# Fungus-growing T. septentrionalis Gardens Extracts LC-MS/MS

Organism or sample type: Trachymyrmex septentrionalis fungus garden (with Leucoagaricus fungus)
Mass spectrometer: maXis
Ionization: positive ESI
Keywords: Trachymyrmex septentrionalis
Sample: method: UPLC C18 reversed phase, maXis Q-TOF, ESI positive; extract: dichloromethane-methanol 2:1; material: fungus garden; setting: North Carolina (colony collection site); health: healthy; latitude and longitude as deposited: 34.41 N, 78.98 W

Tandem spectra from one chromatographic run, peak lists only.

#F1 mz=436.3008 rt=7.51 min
107.086/154|121.095/93|135.115/317|177.164/178|189.159/164|191.087/78|201.130/114|213.014/97|247.026/104|255.065/66|259.241/243|262.266/41|278.110/75|296.166/77|296.184/95|320.262/151|324.131/144|324.179/673|327.191/80|395.257/71|421.291/36|434.404/88|436.303/999.

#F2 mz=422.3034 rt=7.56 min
103.055/358|105.067/999|144.090/199|153.057/295|155.066/244|171.135/160|172.137/193|180.140/214|241.184/247|249.125/180|255.048/214|260.009/196|266.165/150|309.798/211|311.087/217|321.108/313|321.186/175|327.172/433|363.223/178|364.094/217|365.086/160|365.298/232|379.208/220|381.252/175|404.284/581|405.300/190|420.356/150|422.307/460.

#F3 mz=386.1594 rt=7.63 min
101.110/126|107.046/308|117.072/166|123.082/167|133.096/349|135.078/846|138.013/141|138.991/102|147.114/113|149.088/182|150.095/112|157.085/116|166.984/407|167.007/110|167.990/494|168.987/182|169.011/180|177.137/109|215.081/126|260.021/922|260.200/119|261.042/122|263.143/112|312.218/128|364.169/125|383.314/192|384.327/272|386.157/999.

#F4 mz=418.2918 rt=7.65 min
103.049/85|117.068/90|119.043/67|147.119/75|166.982/66|167.985/45|169.095/37|197.096/78|206.116/57|210.859/42|253.163/68|286.033/47|299.183/54|304.146/39|306.155/137|307.171/100|316.073/125|329.245/54|341.324/47|354.331/41|357.234/38|359.147/40|364.076/143|365.089/65|366.340/50|391.187/44|416.278/78|418.288/999.

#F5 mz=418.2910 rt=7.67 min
119.052/110|167.210/28|173.078/33|178.094/47|178.123/62|183.063/56|199.969/78|203.066/84|206.181/49|212.112/33|251.194/50|253.153/143|261.017/62|276.142/61|297.204/52|304.141/24|306.070/70|306.172/119|306.788/26|373.229/46|383.301/67|415.332/27|416.242/53|418.289/999.

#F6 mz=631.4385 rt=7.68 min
119.953/23|148.076/30|178.137/18|178.173/17|205.105/19|213.124/33|223.114/14|245.018/20|284.258/26|285.117/19|295.220/18|297.286/19|310.168/17|312.976/17|337.023/35|337.102/26|375.211/26|419.826/15|435.204/17|450.879/15|477.252/22|502.595/14|538.968/14|567.376/17|571.177/15|572.159/15|574.481/14|631.439/999.

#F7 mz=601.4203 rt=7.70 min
105.070/365|117.091/544|173.120/393|186.126/226|199.096/216|215.128/224|216.085/241|233.167/355|265.108/229|311.146/204|331.211/517|331.246/204|353.298/241|367.006/201|389.260/360|390.257/460|409.262/296|419.206/259|442.284/244|446.284/199|447.295/999|491.277/276|505.330/649|506.333/408|521.403/522|543.378/365|545.371/271|563.380/355.

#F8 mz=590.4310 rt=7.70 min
175.131/59|190.219/40|216.134/69|217.126/40|233.163/50|252.133/38|262.140/60|280.153/45|281.155/39|295.205/34|313.208/36|331.212/76|355.239/34|389.198/32|395.059/58|397.236/32|455.199/40|486.174/32|528.323/72|529.334/34|530.354/153|533.337/57|587.345/46|587.413/999|587.606/32|587.693/45|588.349/135|588.414/913.

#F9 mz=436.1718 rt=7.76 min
104.057/45|105.068/999|106.071/54|114.143/51|136.022/202|137.018/46|145.063/43|146.074/41|152.014/118|167.992/64|192.087/41|196.017/42|209.119/42|223.109/75|225.125/53|254.061/154|283.258/151|301.148/78|302.205/46|319.113/41|321.147/46|330.146/39|332.107/340|333.115/39|358.131/256|359.125/127|417.158/38|436.172/621.

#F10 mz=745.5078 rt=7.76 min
123.117/45|191.106/41|195.004/30|197.009/39|229.118/39|301.199/37|307.990/36|308.051/25|333.110/31|336.248/33|339.013/28|347.146/28|357.010/42|388.229/31|435.271/44|436.196/25|437.157/34|438.087/27|443.291/28|461.326/28|563.364/39|586.281/28|631.285/38|691.318/120|740.519/34|743.282/28|743.399/25|745.510/999.

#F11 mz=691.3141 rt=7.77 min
95.046/15|241.802/14|249.154/9|273.208/10|281.262/10|300.795/10|309.266/16|310.302/18|322.125/13|323.159/10|332.683/13|339.076/10|350.283/11|382.306/19|383.315/14|385.200/10|395.281/10|435.274/21|510.343/13|615.275/10|616.272/10|630.434/10|635.259/16|635.369/11|637.257/12|677.322/10|689.441/18|691.310/999.

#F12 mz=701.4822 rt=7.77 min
123.125/7|133.082/7|139.046/6|206.052/6|207.093/7|211.142/7|255.165/7|272.150/6|277.106/7|309.280/9|310.313/12|311.280/20|343.273/6|373.238/9|394.310/7|427.857/7|518.372/6|547.321/7|580.425/6|592.549/6|625.632/6|634.190/9|648.151/6|659.282/38|660.282/17|672.502/8|699.457/6|701.480/999.

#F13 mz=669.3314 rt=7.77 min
122.015/86|156.136/96|181.024/584|228.229/153|245.092/147|291.168/89|301.144/139|310.306/308|313.115/260|315.156/88|324.892/91|343.204/140|353.188/108|360.325/155|369.181/999|370.187/184|383.192/87|435.260/95|501.139/159|557.209/338|558.203/95|613.176/112|613.267/724|614.264/179|622.023/437|666.426/87|667.565/107|669.328/728.

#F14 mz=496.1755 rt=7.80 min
105.069/131|109.100/55|115.050/133|117.067/999|118.072/109|128.056/55|129.067/161|130.070/104|141.071/69|155.082/75|167.083/124|167.992/672|181.104/189|182.105/90|191.089/59|193.100/147|196.121/53|205.101/144|207.117/201|219.117/90|233.135/118|270.040/70|284.056/306|285.055/158|344.202/54|411.344/80|477.240/55|478.165/187.

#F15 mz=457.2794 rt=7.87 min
101.059/220|111.043/788|112.045/99|127.078/88|128.100/80|129.054/999|137.137/66|141.086/135|147.057/117|154.959/79|173.047/66|175.110/66|177.158/66|193.126/80|211.129/841|212.133/119|229.142/454|230.147/109|251.149/67|309.279/125|311.220/81|330.246/64|339.184/142|347.234/84|360.337/65|375.241/74|421.255/79|426.165/64.

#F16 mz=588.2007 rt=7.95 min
103.053/46|105.069/999|123.992/39|134.010/71|135.077/43|167.990/129|181.084/46|200.054/49|201.129/71|237.152/43|253.150/41|281.137/42|300.148/49|306.280/44|307.144/49|355.313/46|374.987/68|397.261/45|403.205/73|404.189/42|466.125/59|468.139/73|484.373/63|558.017/85|570.200/161|571.193/49|585.355/49|586.057/86.

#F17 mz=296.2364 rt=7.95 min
95.072/25|106.056/25|120.077/81|124.015/28|130.071/30|134.092/154|148.072/52|148.111/125|149.119/25|151.127/41|167.083/26|168.076/27|190.162/66|196.106/21|209.183/13|210.123/152|211.143/28|212.136/39|213.109/20|217.158/45|224.142/31|225.150/33|226.149/25|242.133/47|256.130/37|296.234/999.

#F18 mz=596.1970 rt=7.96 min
95.091/41|166.989/46|167.993/46|175.108/120|177.088/52|191.112/58|191.141/873|192.145/220|205.157/48|219.087/52|223.153/45|226.001/67|235.116/45|269.149/42|291.155/49|292.154/47|324.204/44|337.206/47|342.128/43|383.218/42|446.092/300|447.092/120|448.091/43|484.088/40|540.130/256|541.131/79|542.113/48|596.195/999.

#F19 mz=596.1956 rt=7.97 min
161.061/42|175.110/85|177.085/78|187.112/84|191.141/674|192.144/105|194.112/46|207.121/53|223.125/50|223.144/41|223.176/47|248.132/58|269.147/48|291.158/180|311.158/78|323.200/156|337.215/45|338.218/46|341.120/51|383.218/99|391.032/45|446.088/140|447.098/51|448.096/67|449.086/78|540.130/181|541.125/66|596.194/999.

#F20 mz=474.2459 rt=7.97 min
101.058/130|118.071/99|129.068/126|131.084/322|133.067/100|152.014/598|161.056/116|169.988/112|173.132/290|185.097/118|191.142/999|192.146/420|193.134/94|197.093/120|199.111/101|218.199/107|219.094/113|232.030/123|237.119/120|306.120/103|309.218/95|327.227/92|331.963/123|385.098/110|418.184/928|419.176/223|433.263/127|474.244/842.

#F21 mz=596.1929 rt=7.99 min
103.048/220|105.065/133|191.141/675|193.122/131|193.144/199|219.058/162|219.922/164|222.100/150|228.068/129|252.113/133|253.178/146|269.149/361|270.159/144|279.178/168|283.178/131|291.155/205|305.183/193|340.315/133|363.002/129|383.227/148|409.267/131|423.175/219|446.089/263|493.368/142|541.140/250|549.277/139|592.370/160|596.196/999.

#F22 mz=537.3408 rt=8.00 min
123.115/124|163.032/110|170.086/130|183.044/140|185.081/119|194.122/103|211.057/158|213.075/387|221.146/115|236.131/131|254.141/121|277.130/120|293.171/169|294.132/125|330.093/115|365.807/131|366.260/121|372.117/102|419.257/98|423.217/109|425.215/257|425.256/108|453.291/121|477.322/246|478.324/120|534.287/111|535.327/340|537.347/999.

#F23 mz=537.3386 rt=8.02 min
125.061/123|149.064/126|166.042/121|167.062/236|173.132/120|195.062/381|213.078/415|220.958/124|235.166/159|236.126/219|237.138/120|241.134/134|249.067/148|249.115/138|268.125/138|282.248/126|282.278/295|293.180/204|307.200/127|331.266/149|369.243/130|421.249/121|423.215/266|477.332/160|478.323/354|516.232/151|535.321/360|537.340/999.

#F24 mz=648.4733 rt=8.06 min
115.073/624|117.089/999|121.100/333|175.137/268|219.134/287|221.087/325|223.093/352|233.178/785|250.131/268|251.181/348|291.215/425|291.242/329|297.212/310|310.160/291|340.172/264|349.290/394|363.247/302|365.145/390|369.224/318|407.302/260|462.297/429|490.259/291|554.128/272|568.421/547|590.408/781|611.285/264|646.432/930|646.649/356.

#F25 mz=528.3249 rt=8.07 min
105.069/922|106.072/263|117.072/153|137.059/128|149.093/156|165.086/113|167.068/277|181.064/119|185.080/895|195.079/317|199.072/123|209.132/621|210.113/128|210.137/292|211.057/113|216.123/124|218.049/123|223.105/158|230.059/141|239.131/115|251.140/302|258.997/112|299.240/112|329.191/206|355.196/120|362.069/999|363.058/195|447.237/120.

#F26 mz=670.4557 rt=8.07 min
117.093/47|123.077/41|151.145/37|175.119/37|196.087/32|233.159/27|249.109/51|273.204/32|296.208/31|309.123/28|349.253/28|363.342/27|390.257/25|395.206/28|411.282/27|424.312/25|478.340/27|505.305/25|505.329/25|563.383/41|565.056/32|568.402/28|589.214/26|593.435/27|622.029/106|641.889/44|644.584/31|670.452/999.

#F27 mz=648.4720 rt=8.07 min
108.085/297|115.086/322|117.089/528|133.085/355|159.144/373|175.132/858|176.143/640|191.141/268|200.947/275|233.186/470|234.184/261|275.198/315|309.224/239|310.307/358|340.172/405|362.358/308|414.435/275|456.286/282|524.921/261|533.281/290|568.424/999|569.420/253|590.402/956|591.388/423|633.360/279|645.453/416|646.432/481|648.473/416.

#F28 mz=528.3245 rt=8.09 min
105.068/999|117.068/139|139.073/111|142.944/97|153.981/121|162.124/148|167.069/233|173.088/156|179.068/222|185.080/886|186.085/132|188.093/115|195.141/136|197.041/93|202.047/115|209.131/267|217.133/133|225.132/104|251.147/120|289.177/107|308.292/117|333.119/97|356.219/104|362.074/182|364.064/123|382.916/102|387.340/92|446.217/93.

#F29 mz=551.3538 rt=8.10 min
105.070/270|107.047/155|119.081/117|163.036/104|173.063/107|185.078/223|186.081/200|198.110/130|200.144/105|218.156/110|226.107/130|227.097/140|233.122/206|234.124/169|238.071/133|252.930/99|273.171/153|281.191/130|297.204/130|303.053/101|337.198/110|379.223/145|394.960/143|439.234/244|441.231/171|471.210/174|491.355/169|551.349/999.

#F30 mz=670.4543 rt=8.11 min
115.967/95|156.142/67|157.101/133|162.093/46|163.150/48|184.884/50|223.094/66|235.159/64|282.821/57|300.072/67|310.311/144|311.309/54|362.345/110|363.340/81|381.244/56|387.168/79|453.322/54|466.556/61|501.286/46|504.318/50|528.762/63|533.286/89|534.285/69|622.037/159|667.365/64|668.297/46|668.400/75|670.456/999.

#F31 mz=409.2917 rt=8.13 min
109.092/93|134.987/116|157.061/110|167.993/132|176.042/100|181.104/75|184.148/92|184.890/103|185.037/296|185.060/134|199.040/69|199.151/116|227.177/68|242.845/100|246.058/83|281.229/85|297.164/999|298.166/107|313.178/95|337.196/79|355.220/109|362.325/59|367.415/85|382.242/140|405.682/37|409.289/954.

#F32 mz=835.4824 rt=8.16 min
184.085/10|222.135/9|280.935/13|356.666/16|367.209/12|374.832/9|398.191/13|399.323/10|409.225/11|416.232/9|442.191/9|450.702/11|454.290/10|458.283/10|459.404/9|467.305/12|482.410/9|513.329/9|530.338/9|575.489/13|578.685/10|640.365/9|663.351/18|664.336/14|678.420/9|751.430/10|775.440/9|835.486/999.

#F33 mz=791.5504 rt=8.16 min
244.842/62|252.119/51|279.225/64|284.812/55|290.956/57|299.186/55|299.259/63|300.200/58|301.082/65|333.261/60|346.248/56|349.293/56|379.282/57|401.259/56|402.308/54|415.102/52|431.356/62|436.385/54|479.436/63|552.361/70|663.401/83|708.485/64|733.460/51|770.957/51|788.655/61|789.461/156|789.591/53|791.552/999.

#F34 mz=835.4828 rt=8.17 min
172.056/18|206.926/17|244.851/17|271.127/13|275.159/17|305.164/19|311.139/29|314.216/23|370.192/15|422.327/15|474.982/14|486.205/19|501.116/16|519.419/16|525.279/14|538.550/19|577.388/15|603.398/14|603.461/15|607.310/13|650.443/13|663.286/17|672.347/14|707.964/26|765.857/16|816.457/16|833.544/20|835.481/999.

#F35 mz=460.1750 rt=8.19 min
129.069/167|130.983/68|145.094/74|159.078/106|159.115/73|161.098/79|167.973/89|167.994/77|181.065/122|185.982/63|189.127/709|190.077/71|195.078/60|196.083/66|197.090/259|203.079/58|222.136/66|237.126/999|238.128/309|249.126/66|294.193/94|300.044/63|316.178/67|332.259/65|335.207/79|347.338/59|404.113/606|405.106/130.

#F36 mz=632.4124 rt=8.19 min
145.100/65|169.045/54|193.105/48|211.096/152|220.172/51|235.109/45|239.126/54|241.153/46|244.139/112|246.108/53|251.087/61|262.115/69|262.146/70|267.107/67|280.147/48|290.141/73|293.170/260|308.151/93|456.311/49|460.261/142|461.257/87|477.318/46|520.298/83|521.294/51|572.388/180|576.382/65|630.402/151|632.414/999.

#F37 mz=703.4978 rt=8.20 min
148.912/19|206.122/33|222.086/17|239.158/19|243.090/19|247.081/24|274.116/25|311.209/21|312.301/24|322.312/17|323.114/18|341.208/18|368.972/24|372.329/18|393.219/23|470.139/18|491.336/18|535.186/23|551.389/24|646.232/27|659.280/20|699.464/42|699.978/63|700.477/48|701.292/23|701.476/21|701.567/26|703.493/999.

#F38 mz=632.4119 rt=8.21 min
178.167/61|193.096/84|195.152/61|208.128/61|211.078/59|211.102/61|215.182/58|227.099/62|244.135/95|251.089/91|266.138/79|280.128/68|293.180/130|308.149/115|309.148/71|335.304/79|375.947/57|417.175/58|458.251/81|461.296/64|516.322/117|517.341/79|518.340/66|520.286/161|572.393/311|576.341/61|592.342/69|632.417/999.

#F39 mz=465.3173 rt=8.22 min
111.076/64|113.053/69|130.071/52|137.047/98|141.054/115|157.103/78|159.067/68|173.086/65|179.106/67|189.152/68|220.991/42|233.141/67|241.064/53|250.142/66|291.277/44|293.173/53|296.218/48|297.227/50|327.123/61|351.171/47|353.194/76|361.841/52|396.289/54|405.377/55|437.140/46|462.376/42|463.302/290|465.316/999.

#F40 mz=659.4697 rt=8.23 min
131.074/30|137.129/35|156.065/41|157.017/36|158.100/29|173.133/35|191.142/141|192.008/34|213.113/28|228.084/40|235.058/29|238.065/62|256.078/45|257.093/35|267.083/34|270.960/34|312.145/51|330.108/35|334.189/35|335.225/38|343.205/30|388.233/35|441.083/29|489.182/33|499.355/32|514.318/45|547.328/32|659.468/999.

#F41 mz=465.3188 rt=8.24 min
114.059/194|121.092/92|137.132/145|141.054/398|166.089/173|176.027/92|180.039/127|227.058/132|230.934/120|241.192/100|245.154/120|254.197/150|268.099/132|281.046/163|343.266/110|353.181/118|381.337/89|389.203/97|403.224/145|405.259/84|405.303/155|406.115/109|420.356/109|423.335/110|448.207/133|463.312/286|463.423/84|465.322/999.

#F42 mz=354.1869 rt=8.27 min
97.046/44|99.058/33|104.059/83|107.040/44|117.863/42|118.075/295|121.098/42|132.063/49|132.087/88|136.023/51|136.043/51|137.042/36|151.010/79|160.122/55|169.987/62|170.211/37|185.041/56|211.184/37|228.048/447|229.045/116|234.130/39|244.106/44|251.043/50|251.155/49|268.084/112|269.104/44|352.350/38|354.186/999.

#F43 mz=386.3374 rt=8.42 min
109.094/101|112.077/99|125.094/118|128.107/94|159.115/137|168.139/99|170.161/108|223.988/56|231.176/88|254.193/73|256.272/148|257.266/142|259.240/93|260.016/49|304.254/77|321.322/52|339.308/61|339.342/64|386.338/999.

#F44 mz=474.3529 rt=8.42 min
97.103/14|116.012/11|118.047/10|121.013/13|138.090/12|151.075/15|166.989/14|194.133/11|197.074/10|232.074/11|242.083/9|243.200/8|245.221/12|249.123/9|250.104/21|266.101/12|324.230/10|331.173/8|339.184/11|362.225/273|363.234/53|364.354/21|414.265/13|431.287/11|451.739/10|474.353/999.

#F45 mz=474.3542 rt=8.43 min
97.098/23|107.042/22|114.090/28|138.084/23|161.129/55|165.111/20|167.992/56|188.077/26|206.114/18|223.117/19|230.197/18|232.033/17|233.071/21|239.149/21|261.181/17|280.052/16|299.198/16|350.389/20|350.726/28|362.228/320|362.269/22|363.233/63|364.142/16|364.366/19|372.121/20|400.176/20|447.398/24|474.352/999.

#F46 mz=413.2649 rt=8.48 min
109.100/85|149.082/34|151.023/52|159.110/33|162.016/42|171.001/61|185.130/68|186.128/60|189.014/581|189.132/79|190.024/39|190.128/47|191.141/71|200.086/52|212.105/66|217.199/45|301.139/561|302.145/111|308.320/49|309.152/55|316.067/43|352.353/39|356.101/33|359.127/50|364.351/37|365.356/35|379.219/38|413.259/999.

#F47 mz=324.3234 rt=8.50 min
98.102/62|102.091/48|157.139/51|165.975/37|167.991/157|168.985/40|169.991/32|243.891/34|322.163/46|324.324/999.

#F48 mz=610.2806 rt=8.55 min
189.126/50|217.158/102|281.152/38|295.205/999|296.207/196|316.084/33|356.114/77|443.293/61|607.434/40|610.279/228.

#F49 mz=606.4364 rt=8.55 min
177.087/139|189.125/301|190.123/109|217.121/320|217.155/163|218.123/162|235.134/237|245.118/85|248.124/92|258.149/604|276.157/999|277.139/86|277.163/217|281.148/64|289.084/135|295.148/60|295.204/800|322.165/414|323.165/91|336.177/499|337.186/156|364.172/269|382.185/117|434.290/347|435.287/79|449.311/79|494.303/116|606.442/602.

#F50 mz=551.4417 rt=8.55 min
99.081/121|147.113/122|159.086/134|168.093/116|179.092/109|179.114/165|197.128/605|225.078/131|225.121/999|243.136/613|245.136/109|273.188/129|279.136/183|292.223/161|309.253/226|327.190/246|328.195/115|337.246/504|355.257/776|356.260/368|371.814/115|413.267/136|439.312/244|440.333/127|441.320/190|467.382/702|468.388/135|551.447/282.

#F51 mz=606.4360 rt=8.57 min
149.092/75|161.091/59|172.110/125|177.087/90|189.126/235|190.122/114|216.135/76|217.123/295|218.119/61|219.129/63|235.130/195|245.117/113|258.148/817|259.148/108|263.133/76|276.160/999|277.159/174|295.206/197|304.156/174|322.165/759|323.171/96|336.178/449|337.179/80|364.176/170|434.289/407|435.294/126|494.322/73|606.436/412.
